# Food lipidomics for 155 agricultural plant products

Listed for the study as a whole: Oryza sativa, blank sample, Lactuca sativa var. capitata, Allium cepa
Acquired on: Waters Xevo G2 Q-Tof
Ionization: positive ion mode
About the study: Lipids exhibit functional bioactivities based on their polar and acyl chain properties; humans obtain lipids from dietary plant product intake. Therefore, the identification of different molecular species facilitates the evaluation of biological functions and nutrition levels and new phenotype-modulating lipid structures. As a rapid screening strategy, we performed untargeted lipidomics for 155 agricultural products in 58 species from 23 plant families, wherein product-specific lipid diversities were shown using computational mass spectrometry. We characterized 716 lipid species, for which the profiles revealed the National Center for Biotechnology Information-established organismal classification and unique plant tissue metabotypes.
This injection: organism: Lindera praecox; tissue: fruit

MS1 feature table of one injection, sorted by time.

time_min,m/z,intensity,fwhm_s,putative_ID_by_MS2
2.00,243.209,1.9e3,4,
2.02,522.356,2.6e3,5,
2.05,553.314,4.1e3,3,
2.07,456.345,5.0e3,4,
2.08,398.304,2.1e3,4,
2.09,324.289,2.7e3,3,
2.18,566.379,1.5e5,4,
2.21,453.299,2.0e3,5,
2.22,567.328,5.3e3,3,
2.22,603.332,2.0e3,7,
2.23,609.379,1.8e3,4,
2.24,588.365,3.5e3,5,
2.26,430.366,4.4e3,4,
2.28,263.236,1.7e4,5,
2.28,355.283,1.6e4,5,
2.28,337.271,9.1e3,6,
2.28,377.265,7.2e3,5,
2.28,245.226,6.6e3,3,
2.28,372.309,5.5e3,4,
2.30,315.252,3.0e4,5,
2.30,558.355,2.9e3,6,
2.30,259.190,2.5e3,5,
2.30,241.181,2.4e3,4,
2.33,555.328,2.3e3,5,
2.34,593.274,8.5e4,6,
2.34,400.320,4.2e3,3,
2.35,592.267,1.5e3,6,
2.39,603.330,3.3e3,2,
2.39,447.345,2.6e3,3,
2.39,620.358,1.5e3,3,
2.42,572.372,8.8e3,3,
2.42,585.373,2.5e3,4,
2.43,203.179,2.9e3,6,
2.46,556.397,4.1e3,3,
2.46,588.362,2.9e3,3,
2.49,588.339,6.4e3,3,
2.49,570.345,1.7e3,4,
2.49,589.332,1.6e3,3,
2.49,353.264,4.0e3,3,
2.49,569.347,3.6e3,3,
2.50,331.283,7.8e3,3,
2.50,313.272,5.7e3,3,
2.51,583.412,2.9e3,3,
2.52,376.318,2.1e3,3,
2.53,588.367,1.8e3,4,
2.53,532.449,1.9e3,5,
2.54,650.368,1.6e4,3,C37H45FN9O+
2.54,497.215,4.6e3,3,
2.54,655.327,2.6e3,3,
2.54,633.341,2.2e3,4,
2.54,692.410,2.1e3,3,
2.57,600.415,1.5e4,8,
2.57,451.282,2.1e3,3,
2.58,371.099,3.4e3,3,
2.59,606.373,2.6e3,6,
2.60,606.379,2.2e3,7,
2.60,357.298,2.5e3,4,
2.63,221.190,3.4e3,4,
2.65,607.289,2.3e4,4,
2.65,572.371,5.6e3,3,
2.66,618.340,1.4e4,3,
2.66,468.308,2.1e3,4,
2.66,282.220,2.0e3,4,
2.68,648.351,3.5e3,4,
2.69,451.281,1.8e3,4,
2.70,435.289,1.8e3,5,
2.71,228.194,1.5e3,3,
2.72,135.116,3.9e3,3,
2.75,650.370,1.7e3,4,
2.80,419.257,2.2e3,4,
2.81,512.373,3.9e3,6,
2.83,470.324,1.0e5,5,
2.83,329.173,2.3e4,5,
2.83,393.277,2.2e4,6,
2.83,512.364,6.4e3,8,
2.83,484.338,6.2e3,6,
2.83,371.219,4.8e3,6,
2.83,498.358,3.8e3,7,
2.83,343.190,3.5e3,6,
2.83,475.280,3.3e3,5,
2.83,369.206,3.2e3,7,
2.86,421.271,1.6e4,7,
2.86,297.147,5.9e3,6,
2.86,369.203,2.0e3,7,
2.89,453.297,1.8e4,7,
2.89,619.341,2.0e3,7,
2.89,568.432,1.8e3,4,
2.91,618.340,4.1e3,8,
2.91,435.288,3.3e3,4,
2.93,445.117,2.3e3,2,
2.93,601.419,5.8e3,3,
2.93,784.475,3.0e3,5,
2.94,667.455,2.4e3,2,
2.95,600.414,4.8e3,4,
2.98,207.101,2.1e3,3,
2.98,628.195,1.9e3,3,
2.98,630.191,1.5e3,2,
2.98,452.407,6.7e3,5,
3.00,440.313,8.4e3,3,
3.01,423.287,1.9e4,3,
3.01,299.163,4.8e3,3,
3.02,740.488,2.1e3,2,
3.03,453.297,2.9e3,4,
3.04,648.349,8.1e3,3,
3.04,845.518,1.5e3,3,
3.06,540.346,4.7e3,3,
3.06,742.500,3.8e3,5,
3.07,667.456,2.5e3,3,
3.10,450.349,1.8e3,7,
3.12,391.283,3.5e4,5,
3.12,167.034,7.7e3,5,
3.12,279.158,5.7e3,5,
3.12,600.415,3.7e3,4,
3.12,601.421,2.8e3,5,
3.12,209.080,2.0e3,6,
3.12,413.268,1.8e3,8,
3.13,149.023,1.2e4,5,
3.13,450.358,2.6e3,5,
3.15,429.371,1.8e4,7,C29H49O2+
3.15,719.449,1.5e4,5,
3.19,395.364,1.9e3,2,
3.19,463.283,1.5e3,7,
3.20,371.314,2.0e3,5,
3.21,454.424,9.1e3,5,
3.21,207.101,2.9e3,3,
3.21,856.521,7.2e3,3,
3.24,461.340,4.6e3,2,
3.25,538.387,6.5e3,4,
3.25,521.361,3.4e3,3,
3.26,449.361,1.0e4,5,
3.26,383.366,6.9e3,4,
3.27,567.417,6.2e3,4,
3.27,580.453,5.6e3,3,
3.27,585.422,9.5e3,4,
3.28,584.420,9.8e3,4,
3.32,738.504,4.5e3,8,
3.32,702.211,2.3e3,2,
3.34,338.341,2.3e4,3,
3.36,488.442,1.8e3,5,
3.37,1116.667,6.2e3,4,
3.39,397.382,5.3e4,5,C29H49+
3.39,594.471,3.1e4,5,C35H64NO6+
3.39,1170.906,3.3e3,5,
3.39,842.499,2.4e3,7,
3.39,205.196,1.8e3,8,
3.41,538.388,7.1e3,5,
3.41,857.518,2.5e3,5,
3.42,599.428,2.2e3,8,
3.42,1175.870,1.9e3,5,
3.46,431.352,3.4e3,7,
3.47,568.425,1.9e4,8,
3.47,419.312,1.8e3,10,
3.49,740.519,2.2e4,7,
3.49,551.423,1.6e4,6,
3.49,306.278,2.4e3,6,
3.49,722.507,2.3e3,8,
3.49,337.275,2.0e3,8,
3.52,954.612,2.6e5,5,
3.52,834.529,3.4e4,6,
3.52,613.482,1.4e4,5,
3.52,836.543,5.2e3,9,
3.52,959.569,3.4e3,7,
3.52,775.531,2.8e3,5,
3.52,764.535,1.8e3,6,
3.55,850.542,2.1e4,9,
3.55,712.532,8.5e3,5,
3.55,221.192,1.7e3,10,
3.58,876.557,4.4e3,4,
3.58,738.505,3.0e3,7,
3.58,599.498,2.1e3,4,
3.58,205.195,1.9e3,11,
3.60,477.396,2.3e3,7,
3.61,930.613,2.2e3,4,
3.61,477.389,1.8e3,11,
3.62,778.535,4.8e4,6,PC 36:6; C44H76NO8P [M+H]+
3.62,736.488,3.4e3,5,
3.62,758.490,2.0e3,5,
3.64,762.525,1.8e4,5,PG 34:3; C40H73O10P [M+NH4]+
3.64,573.486,1.7e4,10,
3.64,745.499,1.1e4,6,C40H73O10P [M+H]+
3.67,716.520,4.0e3,5,
3.68,568.426,7.9e3,8,
3.68,726.505,5.0e3,4,
3.68,516.475,2.7e3,6,
3.68,766.538,2.6e3,7,
3.68,728.519,2.2e3,8,
3.70,835.529,6.0e4,11,
3.70,852.557,6.0e4,6,PI 34:2; C43H79O13P [M+NH4]+
3.70,575.501,5.4e4,6,
3.70,956.629,3.3e4,6,
3.70,754.535,6.5e3,9,
3.70,551.422,5.7e3,6,
3.70,838.541,2.2e3,6,
3.74,429.371,9.4e4,8,C29H49O2+
3.74,740.519,2.1e4,6,C41H75NO8P+
3.74,597.487,6.3e3,8,
3.77,792.558,5.1e5,7,
3.77,714.548,1.8e5,7,
3.77,696.537,8.6e4,7,C40H74NO8+
3.77,833.585,1.8e4,7,
